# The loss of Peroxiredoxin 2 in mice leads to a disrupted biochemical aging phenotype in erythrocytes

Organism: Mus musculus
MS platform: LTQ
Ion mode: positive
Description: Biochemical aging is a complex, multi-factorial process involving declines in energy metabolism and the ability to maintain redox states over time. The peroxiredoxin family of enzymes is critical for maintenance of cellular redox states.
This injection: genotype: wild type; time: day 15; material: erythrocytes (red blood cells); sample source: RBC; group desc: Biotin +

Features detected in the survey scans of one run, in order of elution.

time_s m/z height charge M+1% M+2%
323 844.5 2.7e4 - - -
323 664.7 2.7e4 - - -
323 848.5 2.3e4 - - -
323 755.3 2.0e4 - - -
323 726.0 1.9e4 - - -
323 710.8 1.6e4 - - -
323 317.3 4.9e4 - - -
323 835.9 4.8e4 - - -
323 493.5 4.5e4 - - -
323 620.6 3.6e4 - - -
323 665.8 2.9e4 - - -
323 731.4 2.7e4 - - -
323 796.6 2.6e4 - - -
323 681.1 1.7e4 - - -
324 264.1 8.3e4 - - -
324 494.6 4.5e4 - - -
324 347.4 4.5e4 - - -
324 817.4 3.6e4 - - -
324 673.0 3.4e4 - - -
324 861.0 3.3e4 - - -
324 730.4 3.1e4 - - -
324 236.2 3.1e4 - - -
324 874.5 2.1e4 - - -
324 702.6 2.1e4 - - -
324 668.2 2.0e4 - - -
324 899.8 1.7e4 - - -
324 118.2 1.3e4 - - -
324 348.2 6.8e4 - - -
324 352.2 6.6e4 - - -
324 392.2 4.6e4 - - -
324 845.9 4.5e4 - - -
324 202.1 4.1e4 - - -
324 843.4 3.2e4 - - -
324 349.3 3.2e4 - - -
324 371.5 2.9e4 - - -
324 496.4 2.6e4 - - -
324 754.2 2.5e4 - - -
324 877.8 1.9e4 - - -
324 879.9 1.8e4 - - -
325 331.3 4.5e4 - - -
325 332.1 4.0e4 - - -
325 844.1 3.4e4 - - -
325 837.3 3.0e4 - - -
325 753.4 2.7e4 - - -
325 726.7 2.6e4 - - -
325 100.3 2.5e4 - - -
325 292.3 2.2e4 - - -
325 191.1 2.1e4 - - -
325 221.1 2.0e4 - - -
325 657.3 1.8e4 - - -
325 749.0 1.4e4 - - -
325 889.0 1.2e4 - - -
325 488.2 7.7e4 - - -
325 315.3 6.0e4 - - -
325 586.2 4.0e4 - - -
325 744.5 3.8e4 - - -
325 587.4 3.0e4 - - -
325 540.3 2.4e4 - - -
325 791.3 2.3e4 - - -
325 534.3 7.3e4 - - -
325 104.2 5.0e4 - - -
325 387.3 4.7e4 - - -
325 535.3 4.2e4 - - -
325 758.5 3.6e4 - - -
325 333.3 3.4e4 - - -
325 904.8 3.3e4 - - -
325 801.8 2.8e4 - - -
325 277.3 2.7e4 - - -
325 905.4 2.6e4 - - -
325 760.3 2.1e4 - - -
325 710.5 2.0e4 - - -
325 578.3 2.0e4 - - -
325 219.2 1.8e4 - - -
326 568.4 8.9e4 1 43 -
326 449.5 7.5e4 - - -
326 316.2 5.6e4 - - -
326 600.3 3.5e4 - - -
326 822.0 3.2e4 - - -
326 499.1 2.0e4 - - -
326 218.1 1.7e4 - - -
326 444.2 8.8e4 - - -
326 379.7 6.6e4 - - -
326 263.3 5.5e4 - - -
326 200.3 5.0e4 - - -
326 775.9 4.7e4 - - -
326 285.3 4.3e4 - - -
326 616.5 2.9e4 - - -
326 497.3 2.8e4 - - -
326 798.1 2.5e4 - - -
326 523.5 2.5e4 - - -
326 582.2 2.4e4 - - -
326 887.9 1.9e4 - - -
326 148.2 1.8e4 - - -
326 460.4 8.5e4 - - -
326 769.4 5.6e4 - - -
326 451.2 4.1e4 - - -
326 364.2 3.9e4 - - -
326 903.5 3.5e4 - - -
326 700.3 3.2e4 - - -
326 735.7 2.6e4 - - -
326 871.8 1.7e4 - - -
327 409.3 6.2e4 - - -
327 519.7 5.6e4 - - -
327 801.4 3.3e4 - - -
327 340.4 3.2e4 - - -
327 725.4 3.1e4 - - -
327 855.5 3.1e4 - - -
327 195.9 2.9e4 - - -
327 755.6 2.6e4 - - -
327 670.5 1.7e4 - - -
327 468.1 8.3e4 - - -
327 727.6 8.2e4 - - -
327 379.1 7.6e4 - - -
327 637.2 7.5e4 - - -
327 815.6 7.4e4 1 54 -
327 436.1 6.4e4 - - -
327 365.2 6.4e4 - - -
327 772.6 6.0e4 1 62 -
327 203.1 5.6e4 - - -
327 724.9 4.5e4 - - -
327 656.2 3.4e4 - - -
327 601.4 3.2e4 - - -
327 652.4 3.1e4 - - -
327 220.2 2.0e4 - - -
327 642.4 1.8e4 - - -
327 623.9 1.6e4 - - -
328 553.5 7.3e4 - - -
328 511.8 6.4e4 - - -
328 683.5 6.1e4 1 70 -
328 539.5 5.3e4 - - -
328 312.2 4.8e4 - - -
328 637.6 4.6e4 - - -
328 554.4 4.6e4 - - -
328 771.7 4.4e4 - - -
328 726.3 3.5e4 - - -
328 499.4 3.5e4 - - -
328 788.4 3.1e4 - - -
328 761.4 2.6e4 - - -
328 572.3 2.5e4 - - -
328 714.3 2.3e4 - - -
328 616.1 1.4e4 - - -
328 424.2 8.0e4 - - -
328 550.3 6.4e4 - - -
328 404.2 6.1e4 - - -
328 807.1 4.5e4 - - -
328 808.2 4.4e4 - - -
328 800.5 4.3e4 - - -
328 653.4 4.2e4 - - -
328 849.5 3.9e4 - - -
328 859.7 3.6e4 1 74 -
328 741.3 3.5e4 - - -
328 809.5 2.7e4 - - -
328 681.5 2.5e4 - - -
328 631.9 2.4e4 - - -
328 633.3 2.3e4 - - -
328 533.1 1.8e4 - - -
328 615.2 1.7e4 - - -
328 716.7 3.2e4 - - -
328 877.6 3.1e4 - - -
328 719.8 2.9e4 - - -
328 583.5 2.7e4 - - -
328 789.0 2.5e4 - - -
328 170.2 1.8e4 - - -
328 658.3 1.7e4 - - -
328 770.6 1.6e4 - - -
329 723.2 7.9e4 - - -
329 369.6 6.4e4 - - -
329 416.2 5.0e4 - - -
329 364.2 4.2e4 - - -
329 740.5 4.0e4 - - -
329 228.3 3.8e4 - - -
329 647.2 3.5e4 - - -
329 716.0 3.2e4 - - -
329 495.4 3.2e4 - - -
329 802.5 2.9e4 - - -
329 350.3 2.8e4 - - -
329 348.2 2.5e4 - - -
329 270.3 2.4e4 - - -
329 492.3 2.0e4 - - -
329 584.3 1.8e4 - - -
329 131.2 1.6e4 - - -
329 407.4 6.2e4 - - -
329 483.4 5.5e4 - - -
329 841.8 5.4e4 - - -
329 321.2 5.3e4 - - -
329 278.3 4.9e4 - - -
329 747.0 4.7e4 - - -
329 738.4 4.1e4 - - -
329 748.7 3.6e4 - - -
329 719.2 3.3e4 - - -
329 733.9 3.0e4 - - -
329 284.3 2.9e4 - - -
329 713.5 2.4e4 - - -
329 326.3 5.2e4 - - -
329 509.4 5.2e4 - - -
329 718.8 4.1e4 - - -
329 692.5 2.9e4 - - -
329 575.6 2.2e4 - - -
329 872.5 1.9e4 - - -
330 505.3 6.5e4 - - -
